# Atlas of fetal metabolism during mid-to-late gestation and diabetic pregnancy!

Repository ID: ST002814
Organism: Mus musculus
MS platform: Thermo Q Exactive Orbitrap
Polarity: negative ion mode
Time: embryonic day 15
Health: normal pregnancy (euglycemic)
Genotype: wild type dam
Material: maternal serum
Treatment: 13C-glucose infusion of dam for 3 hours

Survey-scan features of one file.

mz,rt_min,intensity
225.033,5.23,1.8e5
406.070,5.23,1.7e5
182.937,5.23,1.6e5
399.292,5.23,1.4e5
716.204,5.23,1.0e5
437.036,5.23,8.9e4
302.014,5.23,8.3e4
547.061,5.23,8.2e4
121.049,5.23,7.2e4
425.077,5.23,7.1e4
112.959,5.23,7.0e4
403.012,5.23,6.9e4
390.078,5.23,6.3e4
411.127,5.23,6.0e4
99.771,5.23,5.9e4
124.975,5.23,5.8e4
236.992,5.23,5.4e4
298.962,5.23,5.3e4
158.044,5.23,5.0e4
459.047,5.23,4.8e4
125.006,5.23,4.7e4
510.148,5.23,3.6e4
323.019,5.23,3.4e4
832.194,5.23,3.4e4
536.125,5.23,3.3e4
186.112,5.23,3.0e4
163.115,5.23,3.0e4
110.034,5.23,2.9e4
250.010,5.23,2.3e4
161.008,5.23,2.3e4
199.069,5.28,4.4e5
199.026,5.28,4.3e5
199.028,5.28,4.0e5
303.010,5.28,3.2e5
199.063,5.28,2.8e5
363.105,5.28,2.6e5
477.058,5.28,2.1e5
199.024,5.28,1.8e5
398.995,5.28,1.8e5
610.168,5.28,1.4e5
